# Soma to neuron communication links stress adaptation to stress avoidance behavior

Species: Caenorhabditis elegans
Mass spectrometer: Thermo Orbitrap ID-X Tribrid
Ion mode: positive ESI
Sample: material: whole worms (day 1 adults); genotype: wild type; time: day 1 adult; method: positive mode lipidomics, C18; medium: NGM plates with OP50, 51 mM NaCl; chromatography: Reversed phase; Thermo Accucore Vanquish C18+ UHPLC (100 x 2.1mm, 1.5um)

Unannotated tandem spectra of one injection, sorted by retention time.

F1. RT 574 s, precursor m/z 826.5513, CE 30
mzs: [524.3118,504.3444,474.7204,364.1852,184.0732,152.8840]
intensities: [34,18,13,12,100,11]

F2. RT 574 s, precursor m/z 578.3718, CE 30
mzs: [74.2487,64.7257,62.1797]
intensities: [81,87,100]

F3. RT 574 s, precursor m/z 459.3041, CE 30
mzs: [299.1244,268.9431,239.7257,120.1223,104.8809,92.9661,56.9587]
intensities: [80,87,100,81,84,90,77]

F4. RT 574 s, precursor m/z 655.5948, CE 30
mzs: [537.9656,283.1924,194.4191,151.3886,73.1467]
intensities: [95,100,87,90,83]

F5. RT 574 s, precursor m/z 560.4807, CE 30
mzs: [202.1180,167.2737,113.3158,62.1633]
intensities: [96,89,100,100]

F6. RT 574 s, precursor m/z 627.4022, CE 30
mzs: [330.5164,312.8206,137.8490]
intensities: [90,100,89]

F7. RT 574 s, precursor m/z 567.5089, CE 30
mzs: [291.4784,251.3680,154.6861,63.9203]
intensities: [81,97,100,96]

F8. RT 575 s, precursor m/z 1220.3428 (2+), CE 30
mzs: [1407.3342,838.6036,829.5582,828.5519,806.5778,769.4815,646.4922,645.4855,524.3141,504.3487,494.6781,295.2475,184.0731,176.1031]
intensities: [4,5,8,23,11,14,12,35,12,4,4,4,100,4]

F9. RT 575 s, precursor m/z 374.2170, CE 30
mzs: [215.4042,195.1267,74.2950,51.0293]
intensities: [85,86,94,100]

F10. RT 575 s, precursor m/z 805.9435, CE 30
mzs: [184.0733]
intensities: [100]

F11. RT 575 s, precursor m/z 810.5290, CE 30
mzs: [187.0811,186.0777,185.0766,184.0731,86.0963]
intensities: [5,31,37,100,5]

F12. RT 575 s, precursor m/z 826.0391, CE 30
mzs: [742.4406,524.3154,504.3487,483.2676,341.1751,203.7859,184.0734]
intensities: [12,50,28,11,12,13,100]

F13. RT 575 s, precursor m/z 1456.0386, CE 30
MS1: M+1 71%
mzs: [807.5717,806.5744,185.0783,184.0733,184.0529]
intensities: [8,6,6,100,6]

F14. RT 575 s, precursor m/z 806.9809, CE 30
mzs: [184.0732]
intensities: [100]

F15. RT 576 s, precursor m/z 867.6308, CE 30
mzs: [576.9067,284.8598,184.0738,90.8526]
intensities: [40,44,100,38]

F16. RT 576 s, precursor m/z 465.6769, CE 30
mzs: [306.4216,240.9187,233.7642,146.4581,53.6142,50.5221]
intensities: [92,100,82,90,78,88]

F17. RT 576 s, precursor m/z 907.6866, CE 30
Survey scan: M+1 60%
mzs: [312.8767,312.0467,261.1897,184.0743,157.9038]
intensities: [47,43,47,100,45]

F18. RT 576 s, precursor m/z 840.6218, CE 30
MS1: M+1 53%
mzs: [184.0730]
intensities: [100]

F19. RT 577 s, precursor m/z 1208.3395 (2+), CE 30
mzs: [1395.5109,828.5560,806.5666,804.5607,745.4800,645.4846,480.4550,184.0729,172.8253]
intensities: [11,23,11,17,11,25,10,100,8]

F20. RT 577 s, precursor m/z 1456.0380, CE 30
mzs: [1311.0524,631.3499,303.7079,184.0733]
intensities: [10,10,8,100]

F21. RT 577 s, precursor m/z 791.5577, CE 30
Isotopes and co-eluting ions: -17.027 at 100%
mzs: [575.5065,502.5485,320.9059,184.0731,102.0555,101.8829]
intensities: [18,9,7,100,12,9]

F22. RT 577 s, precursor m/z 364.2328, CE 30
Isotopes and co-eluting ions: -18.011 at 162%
mzs: [337.9825,326.0949,306.3295,118.0051]
intensities: [100,92,94,94]

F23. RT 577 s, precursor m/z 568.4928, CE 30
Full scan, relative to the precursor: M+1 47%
mzs: [517.0779,317.3463,251.2439,245.8027,76.0391]
intensities: [74,90,65,75,100]

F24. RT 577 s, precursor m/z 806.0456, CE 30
mzs: [184.0733]
intensities: [100]

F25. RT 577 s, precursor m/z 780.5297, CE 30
mzs: [184.0731]
intensities: [100]

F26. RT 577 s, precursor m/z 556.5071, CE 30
mzs: [157.9891,133.0852,89.0596]
intensities: [58,66,100]

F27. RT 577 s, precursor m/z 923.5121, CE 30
mzs: [806.5770,379.0035,300.0142,297.2014,266.2646,184.0732]
intensities: [9,6,7,6,6,100]

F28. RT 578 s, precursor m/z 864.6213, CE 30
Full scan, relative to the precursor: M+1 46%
mzs: [806.5758,184.0730]
intensities: [5,100]

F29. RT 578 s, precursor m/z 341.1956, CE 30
mzs: [271.2892,218.0550,110.7843,100.3717,87.3139,54.4346]
intensities: [88,83,97,88,100,91]

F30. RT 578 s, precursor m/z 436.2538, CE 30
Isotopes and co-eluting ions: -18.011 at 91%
mzs: [244.0993,242.2024,121.9411,73.9982]
intensities: [89,100,84,92]

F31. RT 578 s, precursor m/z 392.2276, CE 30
mzs: [259.2169,150.0268,149.0231,128.9726,71.0854,56.0470]
intensities: [12,45,100,11,23,11]

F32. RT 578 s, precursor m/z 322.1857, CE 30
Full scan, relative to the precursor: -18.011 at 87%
mzs: [215.2715,81.8518,68.1663,60.9021]
intensities: [95,91,97,100]

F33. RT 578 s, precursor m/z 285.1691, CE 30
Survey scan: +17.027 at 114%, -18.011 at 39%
mzs: [173.8389,129.1279,116.9161,85.8763,84.0750]
intensities: [86,100,91,87,82]

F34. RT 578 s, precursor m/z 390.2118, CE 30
mzs: [201.6899,182.0631,158.2678,149.0237,148.4556,97.3398,91.8417,58.8977]
intensities: [30,32,30,100,29,26,27,29]

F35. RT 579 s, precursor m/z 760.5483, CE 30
mzs: [571.5494,570.5526,540.8952,341.3050,313.7550,184.0739,165.0909]
intensities: [72,36,22,42,23,100,26]

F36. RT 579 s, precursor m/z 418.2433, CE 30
mzs: [283.6601,203.4791,161.0340,110.6633,58.6135,52.4940]
intensities: [96,96,97,92,85,100]

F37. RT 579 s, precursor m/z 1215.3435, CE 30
mzs: [533.5848,280.7858,184.0736]
intensities: [29,29,100]

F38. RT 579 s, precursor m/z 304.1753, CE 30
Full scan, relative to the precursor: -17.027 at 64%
mzs: [200.7078,124.9914,105.2667,50.2453]
intensities: [100,92,94,97]

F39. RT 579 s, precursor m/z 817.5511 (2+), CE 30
mzs: [817.5553,758.4794,757.4844,645.4844,634.4875,633.4872,612.5089,611.5009,601.5200,583.9732,460.8198,397.8060,289.0408,184.0726]
intensities: [59,50,9,12,100,23,23,6,36,6,6,5,6,46]

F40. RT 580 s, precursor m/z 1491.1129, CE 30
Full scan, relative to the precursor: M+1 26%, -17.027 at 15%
mzs: [746.5657,745.5564,186.0778,185.0764,184.0731]
intensities: [5,5,4,19,100]

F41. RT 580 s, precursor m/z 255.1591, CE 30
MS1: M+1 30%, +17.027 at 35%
mzs: [150.9778,97.2127,74.1023,73.6191,72.4629,70.5874]
intensities: [90,91,92,100,89,85]

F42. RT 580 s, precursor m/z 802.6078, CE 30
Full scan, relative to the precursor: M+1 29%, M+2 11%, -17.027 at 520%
mzs: [744.5508,619.4708,184.0732,86.0962]
intensities: [9,6,100,4]

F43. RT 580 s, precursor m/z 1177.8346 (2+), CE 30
mzs: [1895.6173,1868.4492,1774.1775,804.5503,766.5483,621.4885,436.9432,343.3497,184.0731,168.5825]
intensities: [12,12,11,14,13,11,12,9,100,12]

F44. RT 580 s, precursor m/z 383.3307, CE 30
mzs: [383.3315,301.6903,208.5990,147.3246,116.5147,95.4829,56.9519]
intensities: [100,39,35,37,35,33,30]

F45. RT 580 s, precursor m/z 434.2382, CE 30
mzs: [228.0029,185.1660,113.9070,112.7547,99.2094,65.8329,55.2374]
intensities: [96,89,97,100,85,96,87]

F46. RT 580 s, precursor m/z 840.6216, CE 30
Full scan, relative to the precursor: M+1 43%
mzs: [287.6119,185.0743,184.0734,131.8652]
intensities: [17,23,100,21]

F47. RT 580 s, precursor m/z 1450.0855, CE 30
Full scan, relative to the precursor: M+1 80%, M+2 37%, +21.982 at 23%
mzs: [745.5624,744.5525,706.5395,185.0764,184.0731]
intensities: [4,4,4,5,100]

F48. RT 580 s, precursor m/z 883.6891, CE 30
mzs: [600.3536,234.5475,184.0740,156.6248]
intensities: [55,58,100,58]

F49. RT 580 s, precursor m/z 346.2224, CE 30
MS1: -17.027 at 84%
mzs: [222.8041,165.0971,137.8624,105.0700,90.0019]
intensities: [86,100,97,90,88]

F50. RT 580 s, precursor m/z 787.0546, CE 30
mzs: [571.5512,570.5515,186.0777,185.0764,184.0731]
intensities: [5,8,33,33,100]

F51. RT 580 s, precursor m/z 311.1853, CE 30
mzs: [233.7034,152.4712,89.5882,74.7886,62.2861]
intensities: [86,90,93,90,100]

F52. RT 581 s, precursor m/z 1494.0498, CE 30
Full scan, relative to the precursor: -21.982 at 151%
mzs: [1076.9316,542.5922,410.0640,315.2465,236.1073,184.0732]
intensities: [9,9,8,8,8,100]

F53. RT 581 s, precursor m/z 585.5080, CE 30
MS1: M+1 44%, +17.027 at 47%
mzs: [180.0961,113.0596,79.0780]
intensities: [34,100,30]

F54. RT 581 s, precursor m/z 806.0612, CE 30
mzs: [184.0733]
intensities: [100]

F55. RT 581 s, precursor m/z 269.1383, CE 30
mzs: [264.9333,77.2346,58.9773,50.7040]
intensities: [100,95,88,82]

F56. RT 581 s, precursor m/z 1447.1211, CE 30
mzs: [1413.8790,1049.3065,206.4572,184.0732]
intensities: [5,5,5,100]

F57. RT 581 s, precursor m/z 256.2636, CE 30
mzs: [256.2630,249.2800,206.9340,151.0159,117.0510]
intensities: [100,21,16,18,15]

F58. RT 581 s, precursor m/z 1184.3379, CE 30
mzs: [1000.0666,268.1687,194.1713,190.7830,184.0730,167.8883,156.9874,146.9816]
intensities: [18,18,22,17,100,17,18,20]

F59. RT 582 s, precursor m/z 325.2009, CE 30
mzs: [200.7966,196.3281,114.4075,106.9607,59.8402,54.6357]
intensities: [82,88,93,100,83,77]

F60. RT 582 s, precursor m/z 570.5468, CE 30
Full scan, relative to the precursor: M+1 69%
mzs: [570.5457,225.2226,133.0863,121.1011,111.1168,109.1007,97.1008,95.0853,89.0596,85.1009,83.0854,81.0697,71.0851,67.0543]
intensities: [100,13,24,23,11,16,13,34,22,12,14,19,17,11]

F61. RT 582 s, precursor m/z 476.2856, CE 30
mzs: [430.4908,396.4373,166.5409,59.4359]
intensities: [95,83,100,83]

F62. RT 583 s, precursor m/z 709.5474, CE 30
mzs: [390.4808,186.0780,185.0755,184.0730,177.2132,148.0694]
intensities: [6,25,36,100,5,5]

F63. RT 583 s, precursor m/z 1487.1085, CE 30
mzs: [744.5544,184.0731]
intensities: [12,100]

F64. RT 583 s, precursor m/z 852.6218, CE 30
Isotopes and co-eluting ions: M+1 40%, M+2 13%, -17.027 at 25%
mzs: [795.5024,672.5107,671.5023,423.8607,185.0771,184.0738,146.9819]
intensities: [21,24,100,13,20,86,66]

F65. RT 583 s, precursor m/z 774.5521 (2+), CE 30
mzs: [1191.4188,862.1924,396.8022,257.0944,243.2448,184.0733]
intensities: [11,11,13,11,11,100]

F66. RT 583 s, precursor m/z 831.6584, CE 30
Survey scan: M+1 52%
mzs: [184.0731]
intensities: [100]

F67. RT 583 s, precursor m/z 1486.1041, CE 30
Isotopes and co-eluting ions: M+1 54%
mzs: [744.5634,184.0731]
intensities: [6,100]

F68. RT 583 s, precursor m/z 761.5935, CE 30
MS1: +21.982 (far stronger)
mzs: [572.5522,184.0737]
intensities: [72,100]

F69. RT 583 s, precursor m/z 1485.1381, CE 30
mzs: [1085.0350,893.7601,611.7063,571.6408,557.9470,383.9856,184.0733]
intensities: [6,5,5,5,5,5,100]

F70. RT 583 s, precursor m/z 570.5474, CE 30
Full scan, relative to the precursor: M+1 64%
mzs: [430.1090,95.0855,83.0855]
intensities: [60,100,74]

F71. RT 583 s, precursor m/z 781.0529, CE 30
mzs: [184.0730,86.0963]
intensities: [100,5]

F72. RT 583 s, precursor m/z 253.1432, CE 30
mzs: [153.5220,106.9374,103.4147]
intensities: [99,97,100]

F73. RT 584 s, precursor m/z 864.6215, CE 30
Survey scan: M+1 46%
mzs: [806.5796,184.0731,170.4661,111.5098,106.5864]
intensities: [7,100,6,5,5]

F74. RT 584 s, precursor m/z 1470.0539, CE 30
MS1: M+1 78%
mzs: [934.5963,847.8273,782.5693,744.5605,184.0732]
intensities: [6,8,6,11,100]

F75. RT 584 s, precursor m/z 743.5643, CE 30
mzs: [184.0733]
intensities: [100]

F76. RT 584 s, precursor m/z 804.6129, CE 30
mzs: [746.4846,745.4789,622.4880,621.4852,599.5033,184.0731,146.9815,86.0962]
intensities: [7,34,16,98,25,38,100,28]

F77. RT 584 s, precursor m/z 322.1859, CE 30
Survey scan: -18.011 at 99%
mzs: [161.5325,92.0896,84.5295,81.8422,59.9867]
intensities: [100,72,83,81,75]

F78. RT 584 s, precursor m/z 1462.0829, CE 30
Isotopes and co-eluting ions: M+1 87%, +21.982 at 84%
mzs: [744.5483,184.0731]
intensities: [8,100]

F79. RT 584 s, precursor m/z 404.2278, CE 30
mzs: [174.1915,168.7185,167.5565,150.3164,109.1818,97.2785,62.8575]
intensities: [88,99,98,100,97,85,97]

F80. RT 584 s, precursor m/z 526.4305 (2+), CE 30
mzs: [731.1337,567.2296,529.6625,384.7989,375.6274,327.2007,279.0475,216.5976,201.8181,179.2307,133.0857]
intensities: [52,56,62,53,54,83,51,57,52,69,100]

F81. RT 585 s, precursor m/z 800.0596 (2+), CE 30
mzs: [1161.1146,1012.8267,601.5151,480.6893,329.1788,186.0772,185.0770,184.0731]
intensities: [7,5,12,6,7,6,11,100]

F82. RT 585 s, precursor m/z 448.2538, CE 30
mzs: [280.6478,269.3634,147.5853,90.4373,84.2491,65.8581,64.8158,54.2788]
intensities: [94,93,100,94,82,93,88,94]

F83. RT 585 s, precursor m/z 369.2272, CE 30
mzs: [284.1874,241.1863,100.0175]
intensities: [95,96,100]

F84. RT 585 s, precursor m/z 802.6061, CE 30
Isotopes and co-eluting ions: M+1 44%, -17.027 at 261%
mzs: [744.5552,184.0732]
intensities: [4,100]

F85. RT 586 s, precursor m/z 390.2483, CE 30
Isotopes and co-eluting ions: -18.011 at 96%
mzs: [168.5451,167.4370,149.0235,103.4952,85.8438,71.5181,71.0855]
intensities: [23,24,100,26,23,25,31]

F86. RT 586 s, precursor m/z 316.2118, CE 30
mzs: [222.3013,185.5377,130.7847,113.3183,83.2456,64.3988,55.3841,51.9463]
intensities: [92,85,88,90,86,89,100,90]

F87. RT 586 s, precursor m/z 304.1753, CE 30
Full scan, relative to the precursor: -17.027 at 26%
mzs: [280.9267,165.2028,121.6871,85.3361,78.6969,78.2869,58.3627]
intensities: [92,100,100,91,85,91,89]

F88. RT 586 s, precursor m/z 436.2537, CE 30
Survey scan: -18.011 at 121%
mzs: [340.4859,285.4752,264.0687,149.0236,100.7475,69.7785,65.8216]
intensities: [89,96,95,95,91,100,93]

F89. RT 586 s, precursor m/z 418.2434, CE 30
mzs: [276.3203,181.6063,180.5189,128.8352,123.2552,113.3020,102.6697,96.4841,92.5658,82.1641,78.9645,66.1187,60.7609,53.8574]
intensities: [88,81,100,89,82,91,95,93,93,93,100,85,81,91]

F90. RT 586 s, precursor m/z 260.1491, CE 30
mzs: [225.1088,95.9514,64.3767,55.4155,50.1944]
intensities: [78,88,92,96,100]

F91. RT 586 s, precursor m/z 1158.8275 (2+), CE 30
mzs: [1773.2200,592.7626,220.7348,203.2532,184.0733]
intensities: [50,46,40,41,100]
